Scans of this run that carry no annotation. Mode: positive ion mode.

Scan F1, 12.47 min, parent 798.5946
117.0905/1000,
175.1335/933,
233.1736/898,
447.2913/527,
737.4983/365,
621.4105/363,
505.3358/316,
563.3876/291,
795.5488/288,
679.4545/261,
115.0754/245,
157.1198/241,
409.2630/228,
273.1863/226,
371.2429/211,
291.2125/207,
506.3324/204,
302.7022/189

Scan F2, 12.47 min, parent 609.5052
609.5066/1000,
311.1971/208,
226.9504/191,
299.1577/185,
311.2321/171,
607.4921/169,
607.5372/160,
283.2599/146,
554.8517/104,
325.2157/102,
205.1558/101,
155.1052/98,
295.1425/98,
110.0715/97,
158.9612/92,
229.1880/90,
327.2310/86,
231.2208/85

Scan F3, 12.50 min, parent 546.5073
283.2615/1000,
284.2612/268,
337.1076/261,
239.2334/104,
134.0865/82,
107.9642/71,
286.3484/71,
283.2227/68,
311.2157/66,
133.1024/64,
168.9916/63,
227.1961/63,
232.0982/59,
290.2405/52,
209.0741/49,
269.2458/45

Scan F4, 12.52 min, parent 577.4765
577.4749/1000,
575.4962/735,
235.1297/343,
337.1029/285,
310.2789/137,
365.1197/110,
211.1519/106,
229.2100/102,
210.8859/99,
575.3823/93,
326.3154/92,
324.2947/85,
252.2692/83,
574.4312/78,
263.2346/73,
262.1129/72,
276.1971/69,
421.0307/66

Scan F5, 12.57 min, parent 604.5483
255.2344/1000,
365.1358/318,
256.2361/199,
283.2571/194,
337.1011/165,
261.1469/140,
321.2396/112,
410.2680/100,
107.1276/99,
207.0927/95,
289.1745/94,
165.0905/92,
467.8110/92,
292.1884/90,
95.0866/88,
124.0055/88,
146.1027/88,
261.0945/82

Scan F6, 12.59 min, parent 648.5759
337.1031/1000,
255.2300/402,
338.1077/173,
256.2329/119,
283.2591/73,
297.2773/52,
284.2680/41,
159.1134/37,
319.1860/33,
309.2765/29,
351.7315/24,
133.1031/23,
113.1353/22,
277.1924/22,
320.1903/21,
621.4126/20,
380.2562/20

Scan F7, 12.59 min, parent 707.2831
365.1335/1000,
663.4512/233,
551.3256/224,
607.3865/203,
366.1392/181,
608.3937/146,
639.4924/96,
267.1561/90,
495.2674/78,
552.3318/78,
367.1435/74,
705.5534/69,
705.5151/63,
361.2310/60,
145.1034/53,
496.2728/49,
261.2183/40,
153.0863/39

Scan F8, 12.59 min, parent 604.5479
255.2291/1000,
365.1353/371,
256.2343/347,
283.2627/237,
319.2240/169,
366.1422/120,
563.3771/106,
108.0543/104,
123.0807/99,
311.7127/96,
175.1076/93,
487.3392/93,
261.1082/82,
467.3027/82,
311.2565/79,
407.3589/78,
587.3790/78,
364.9694/73

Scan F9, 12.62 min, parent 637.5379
637.5352/1000,
337.1041/179,
325.1936/128,
635.5231/123,
226.9490/111,
283.2565/75,
365.1415/75,
199.1457/56,
380.2397/56,
151.1177/55,
147.0154/48,
634.5625/47,
157.1071/46,
389.9100/44,
283.2291/44,
309.1816/42,
366.1429/42,
310.3314/41

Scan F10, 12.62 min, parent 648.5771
337.1043/1000,
255.2304/804,
283.2636/116,
338.1041/94,
256.2340/88,
297.2745/66,
319.1884/48,
496.3306/28,
133.0870/23,
201.1664/22,
259.1732/21,
111.1216/21,
458.8220/21,
505.3352/21,
309.2794/20

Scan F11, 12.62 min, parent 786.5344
124.0872/1000,
445.2292/113,
125.0898/112,
127.0847/65,
262.2509/64,
307.2613/63,
783.5862/58,
125.1084/58,
784.6503/55,
551.3259/54,
184.0726/53,
772.0365/48,
111.0860/46,
211.0959/45,
145.0942/41,
234.1508/41,
529.3360/41,
203.1775/40

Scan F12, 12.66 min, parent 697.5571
697.5565/1000,
695.5723/497,
307.2613/128,
627.4280/122,
694.5917/71,
387.2540/70,
283.2603/67,
124.1056/62,
695.4589/61,
313.1951/56,
399.3805/56,
257.2422/55,
139.1084/54,
291.1344/54,
253.0705/53,
192.1086/51,
162.1325/51,
201.1583/50

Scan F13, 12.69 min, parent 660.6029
495.2642/1000,
551.3272/762,
309.2767/535,
607.3889/508,
311.2930/410,
496.2710/261,
439.2017/216,
310.2815/211,
657.4957/159,
317.1710/158,
312.2956/139,
351.2278/137,
608.3923/136,
345.2033/117,
552.3339/104,
658.5441/100,
375.2471/80,
621.4229/63

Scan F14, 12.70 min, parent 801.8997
175.1319/1000,
117.0921/883,
233.1724/497,
447.2868/480,
796.5480/458,
496.3294/411,
115.0763/391,
795.5355/380,
244.1621/375,
438.2876/375,
563.3731/357,
409.2639/354,
157.1205/350,
505.3356/348,
737.4999/335,
215.1483/312,
680.4579/303,
331.2212/288

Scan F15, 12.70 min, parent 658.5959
309.2768/1000,
311.2915/451,
310.2811/250,
375.2489/250,
317.1671/239,
655.5187/177,
307.2637/175,
371.2541/136,
495.2628/129,
656.4721/92,
654.5414/82,
312.3005/78,
409.7715/72,
226.9464/71,
353.3194/67,
213.1588/65,
658.5978/61,
318.1745/59

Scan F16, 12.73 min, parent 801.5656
175.1311/1000,
117.0913/937,
795.5459/598,
157.1233/597,
215.1403/487,
447.3005/487,
186.1237/417,
505.3382/411,
621.4180/402,
796.5428/401,
206.1393/381,
799.5665/356,
233.1750/337,
273.1927/328,
738.5029/319,
115.0759/315,
679.4532/313,
244.1630/300

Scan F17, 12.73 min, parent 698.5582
698.5677/1000,
695.5740/744,
696.5800/462,
695.5283/276,
413.2666/217,
121.1056/213,
226.9518/207,
387.2489/206,
122.1018/174,
343.2204/168,
385.2400/155,
388.2186/155,
416.2837/151,
309.2847/147,
147.0150/143,
411.2827/138,
197.1371/136,
305.1684/131

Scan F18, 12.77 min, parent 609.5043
609.5045/1000,
607.5298/125,
295.2010/111,
158.9644/42,
283.2612/37,
81.0727/35,
309.2778/35,
267.1546/33,
119.0877/27,
338.1075/27,
482.5440/27,
158.9962/27,
356.0601/25,
416.2634/25,
123.1125/25,
215.1343/25,
310.2784/25,
324.1942/24

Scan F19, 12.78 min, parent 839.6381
839.6334/1000,
837.6671/546,
836.7064/499,
837.5955/436,
233.1702/415,
311.2938/407,
117.0911/356,
115.0732/303,
291.2123/294,
835.6218/285,
157.1245/242,
176.1361/241,
836.6057/238,
175.1320/216,
269.2501/215,
569.4421/205,
292.2222/203,
323.1787/176

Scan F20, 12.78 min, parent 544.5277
283.2622/1000,
337.1027/191,
284.2674/178,
158.9688/90,
240.9861/89,
219.1222/82,
226.9520/78,
227.1972/76,
482.9846/71,
195.9677/70,
245.1528/69,
340.1906/66,
367.2191/66,
312.2882/61,
95.0771/56,
476.9838/55

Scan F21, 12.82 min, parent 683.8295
117.0893/1000,
664.4539/982,
233.1731/924,
365.1378/876,
366.1398/812,
505.3322/701,
175.1314/662,
663.4463/606,
607.3870/591,
447.2898/590,
621.4156/578,
679.4593/522,
563.3729/457,
467.3078/390,
681.5587/387,
608.3924/379,
389.2500/374,
438.2835/323

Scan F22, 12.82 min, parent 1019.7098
1016.7398/1000,
1017.2159/438,
117.0903/396,
1017.7265/394,
1019.7151/323,
1016.2324/258,
264.1751/165,
157.1239/163,
244.1586/154,
273.1853/140,
389.2376/137,
737.4922/136,
233.1703/130,
735.4838/130,
245.1691/127,
360.2469/116,
679.4594/114,
447.2919/94

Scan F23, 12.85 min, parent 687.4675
685.4298/1000,
687.4684/406,
117.0899/257,
447.2903/233,
389.2516/182,
186.1221/179,
175.1331/165,
680.4695/154,
438.7866/136,
409.2638/135,
679.4449/131,
233.1778/127,
438.2824/124,
621.4189/123,
505.3380/116,
467.3086/116,
99.0789/109,
563.3740/105

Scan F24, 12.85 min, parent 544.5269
283.2630/1000,
337.1072/139,
255.2328/101,
541.4301/94,
284.2715/93,
227.2030/84,
542.5571/71,
148.0850/67,
127.0763/65,
175.1156/61,
542.4733/58,
345.1351/54,
241.1912/51,
299.1906/50,
233.0715/45,
307.1467/43

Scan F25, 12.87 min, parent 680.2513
365.1339/1000,
337.1033/531,
366.1356/217,
551.3274/140,
607.3859/117,
495.2662/104,
338.1082/85,
505.3383/69,
447.2838/58,
117.0912/57,
663.4425/56,
175.1323/51,
563.3821/40,
233.1739/37,
677.5481/37,
621.4199/37,
664.4655/31,
552.3260/30

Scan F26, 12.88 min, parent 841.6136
839.6499/1000,
838.6359/625,
159.1346/308,
837.6526/274,
838.7181/243,
175.1326/197,
233.1766/182,
467.3124/170,
277.2173/167,
325.2122/167,
409.2631/166,
505.3969/161,
231.1926/152,
583.3748/148,
273.1935/144,
185.1354/131,
507.4198/131,
362.2609/126

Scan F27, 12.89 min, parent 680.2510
365.1341/1000,
337.1030/424,
366.1380/273,
551.3274/123,
607.3921/98,
175.1315/92,
447.2907/87,
495.2586/86,
338.1059/82,
505.3292/74,
117.0913/52,
233.1714/45,
389.2508/43,
99.0792/42,
157.1195/41,
621.4061/39,
663.4564/35,
331.2093/31

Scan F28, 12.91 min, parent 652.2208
337.1033/1000,
338.1057/191,
255.2302/51,
256.2341/39,
339.1065/35

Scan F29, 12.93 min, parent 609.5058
609.5052/1000,
607.5121/191,
295.2010/127,
296.2022/66,
283.2614/53,
289.2127/43,
307.2655/38,
187.1249/34,
252.8730/31,
90.9747/30,
167.0699/28,
338.1072/27,
607.4157/27,
233.2249/26,
366.1361/26,
283.2268/26,
117.0679/25,
239.1559/24

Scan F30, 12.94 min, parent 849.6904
849.6923/1000,
847.6891/479,
565.4307/174,
283.2595/158,
337.1024/145,
563.3974/142,
540.4318/98,
781.5753/90,
119.0869/89,
845.6664/87,
239.1679/82,
133.0982/77,
277.1824/76,
846.5835/76,
227.1474/75,
349.2053/71,
169.1264/69,
192.1051/68

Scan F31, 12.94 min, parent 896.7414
896.7386/1000,
894.6973/278,
893.7059/272,
283.2631/250,
893.6545/206,
293.1958/158,
99.0772/113,
563.3807/113,
690.5691/110,
795.5437/108,
239.1620/105,
226.9506/103,
257.0119/101,
181.1134/99,
159.1177/98,
162.1351/98,
166.1234/96,
177.1279/95

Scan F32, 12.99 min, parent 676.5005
365.1354/1000,
337.1031/429,
366.1389/136,
338.1079/64,
175.1350/57,
673.5267/45,
447.2965/39,
438.2873/34,
674.5382/33,
467.8028/30,
226.9513/29,
157.1225/29,
117.0912/29,
505.3300/29,
621.4076/27,
367.2760/26,
107.0862/25,
217.1954/24

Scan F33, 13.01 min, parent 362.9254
163.0743/1000,
105.0320/553,
164.0768/240,
90.9757/125,
106.0379/104,
158.9624/95,
361.2150/42,
208.0502/40,
226.9503/40,
239.1012/39,
324.0273/39,
163.0423/37,
165.0784/36,
361.3616/32

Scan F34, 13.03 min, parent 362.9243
163.0750/1000,
105.0330/631,
164.0769/141,
243.0963/86,
106.0347/79,
107.0424/77,
217.0879/44,
90.9765/43,
165.0819/41,
305.1736/41,
361.1871/40,
190.0971/39,
227.9517/39,
293.1272/36,
223.1320/35,
268.3159/34,
226.9547/33

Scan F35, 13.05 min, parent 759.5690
175.1318/1000,
233.1723/636,
157.1231/584,
117.0913/536,
563.3736/458,
757.5954/419,
679.4627/377,
291.2118/367,
115.0739/356,
215.1451/334,
425.3105/329,
206.1349/293,
186.1258/281,
505.3363/281,
234.1815/280,
447.2928/268,
302.2075/247,
367.2617/220

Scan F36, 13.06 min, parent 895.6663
283.2610/1000,
284.2622/369,
895.6530/263,
893.7235/181,
115.0726/169,
892.7111/153,
226.9451/113,
579.4849/111,
893.6514/102,
551.4944/96,
530.4286/88,
550.4951/86,
233.1781/78,
327.2850/76,
163.1191/75,
854.6195/75,
541.5772/72,
892.6430/71

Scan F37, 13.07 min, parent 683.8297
233.1727/1000,
175.1322/875,
447.2923/867,
117.0917/815,
505.3347/780,
679.4609/761,
621.4160/761,
389.2517/628,
186.1233/619,
366.1374/614,
157.1202/514,
365.1322/472,
563.3763/465,
291.2170/433,
273.1848/417,
438.2849/332,
380.2431/304,
215.1426/277

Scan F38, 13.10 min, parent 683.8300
175.1326/1000,
117.0904/991,
233.1730/949,
447.2906/618,
389.2495/611,
563.3733/593,
621.4188/562,
679.4575/531,
365.1355/520,
505.3338/500,
215.1440/425,
186.1232/419,
244.1637/394,
366.1363/342,
331.2104/302,
291.2145/301,
337.1008/269,
273.1862/266

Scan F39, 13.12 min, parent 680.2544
365.1345/1000,
337.1035/491,
366.1374/247,
117.0909/72,
338.1079/70,
621.4133/49,
233.1730/43,
447.2912/38,
505.3405/36,
389.2529/31,
367.1395/31,
563.3722/28,
175.1328/26,
115.0752/24

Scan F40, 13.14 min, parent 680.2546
365.1352/1000,
337.1031/536,
366.1384/234,
338.1057/78,
505.3358/47,
621.4154/40,
117.0895/38,
447.2909/32,
233.1759/31,
563.3735/30,
367.1379/27

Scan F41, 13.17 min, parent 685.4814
175.1322/1000,
505.3320/947,
447.2920/943,
621.4140/861,
389.2495/793,
233.1736/793,
679.4596/729,
117.0915/691,
291.2166/468,
186.1233/461,
448.2935/401,
157.1215/399,
409.2696/396,
563.3790/384,
525.3500/321,
467.3026/310,
467.8056/295,
438.7945/289

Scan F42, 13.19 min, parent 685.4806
233.1741/1000,
679.4577/910,
621.4148/865,
389.2456/848,
117.0919/811,
438.2921/686,
563.3840/662,
505.3302/630,
244.1610/594,
157.1214/562,
447.2855/524,
175.1328/485,
186.1206/473,
680.4532/400,
380.2442/385,
622.4202/346,
561.3536/344,
467.3079/326

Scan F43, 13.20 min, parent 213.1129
213.1106/1000,
173.0918/301,
131.0583/223,
145.0762/124,
172.0817/101,
108.0693/93,
196.0831/79,
133.0927/73,
113.1047/66,
170.0685/66,
132.0703/60,
147.0879/59,
143.0570/58,
146.0858/58,
92.0507/56,
199.1067/53,
174.0997/50,
104.0460/47

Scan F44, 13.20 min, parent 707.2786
365.1338/1000,
366.1405/186,
565.5160/136,
705.4799/94,
184.0600/85,
226.9817/71,
564.4998/70,
687.1387/70,
421.3226/66,
686.8198/66,
140.9561/57,
314.2599/55,
524.8447/54,
340.2854/53,
85.0986/51,
252.0780/48,
466.8019/48,
686.7795/46

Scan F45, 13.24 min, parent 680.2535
365.1345/1000,
337.1037/411,
366.1386/232,
338.1077/95,
367.1399/50,
233.1763/25,
115.0755/20

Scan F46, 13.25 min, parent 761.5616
184.0714/1000,
758.5677/124,
577.5186/120,
226.9522/95,
430.9131/95,
445.2293/94,
561.3665/84,
488.8653/82,
422.8860/78,
759.5703/73,
354.9049/73,
757.5477/71,
420.8840/70,
352.8971/68,
490.8656/67,
215.1399/61,
337.1156/55,
99.0805/55

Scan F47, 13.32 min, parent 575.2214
337.1046/1000,
365.1351/938,
261.1060/653,
338.1063/484,
366.1369/163,
263.1621/83,
339.1162/71,
243.0978/69,
260.1111/58,
214.9004/55,
162.1342/54,
497.2556/53,
226.9475/51,
517.1994/51,
262.1100/49,
216.9219/47,
90.9783/46,
320.8648/43

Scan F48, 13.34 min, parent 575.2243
337.1047/1000,
365.1324/508,
338.1060/396,
261.1094/382,
366.1394/224,
339.1061/104,
480.6687/89,
476.9128/89,
220.9285/80,
148.9897/74,
511.7844/70,
417.9218/68,
226.8833/67,
313.0773/66,
462.7229/66,
392.7961/65,
262.1275/64,
272.9314/64

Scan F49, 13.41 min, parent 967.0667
922.0117/1000,
923.0115/227,
924.0091/106,
779.2952/58,
213.1180/56,
287.2005/53,
602.7866/53,
337.0965/53,
288.1664/50,
935.0754/48,
249.2027/47,
923.9183/47,
307.1806/44,
119.0866/44,
467.2733/44,
93.0693/43,
123.0776/43,
143.0849/43

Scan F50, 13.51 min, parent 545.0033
337.1025/1000,
215.0213/192,
399.0729/187,
417.0943/137,
338.1063/110,
245.1458/100,
400.0723/100,
396.7590/99,
144.0079/86,
421.7880/82,
498.9867/79,
341.3549/76,
371.0723/75,
462.2723/72,
407.7347/71,
470.8287/69,
526.6780/68,
474.7105/67

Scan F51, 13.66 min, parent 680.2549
365.1358/1000,
337.1023/573,
366.1405/464,
338.1030/192,
551.9170/72,
565.7007/71,
568.7219/68,
149.0769/65,
654.6535/62,
592.5829/58,
420.7544/57,
365.1937/56,
368.1475/56,
470.1919/56,
259.9101/54,
537.4866/54,
613.6760/54,
516.7350/53

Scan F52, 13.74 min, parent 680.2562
365.1354/1000,
337.1036/558,
366.1383/264,
338.1048/57,
225.0457/48,
125.0963/45,
607.8200/42,
477.0318/35,
380.8500/35,
367.1388/33,
502.7698/33,
543.5012/33,
133.1013/32,
341.1866/31,
243.0968/29,
363.8715/29,
578.8027/29,
635.7670/27

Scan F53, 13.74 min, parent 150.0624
105.0339/1000,
135.1034/247,
90.9057/214,
77.0382/186,
107.0641/98,
93.0801/92,
120.9786/89,
107.9478/61,
95.0469/58,
131.9727/58,
106.0269/57,
134.1009/56

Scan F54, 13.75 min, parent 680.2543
365.1342/1000,
337.1023/619,
366.1351/366,
338.1085/249,
367.1317/71,
339.1077/60,
504.9642/60,
645.7797/52,
366.2506/51,
292.9558/48,
620.7800/46,
538.8807/42,
469.0451/38,
586.7010/36,
599.1084/34,
547.7373/33,
214.0193/32,
503.8128/32

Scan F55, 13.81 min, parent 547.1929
337.1037/1000,
338.1088/310,
233.0802/260,
416.0540/78,
527.9878/76,
392.9539/73,
417.0898/64,
367.8922/62,
336.7948/58,
486.7916/58,
302.8280/55,
150.9818/54,
404.9748/52,
413.1209/52,
370.1192/51,
152.9693/51,
436.0630/51,
434.8972/49

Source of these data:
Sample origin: Homo sapiens
MS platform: maXis
Study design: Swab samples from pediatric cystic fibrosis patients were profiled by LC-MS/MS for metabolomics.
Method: maXis LC-MS/MS
Clinical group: pediatric cystic fibrosis
Dataset: Pediatric CF samples
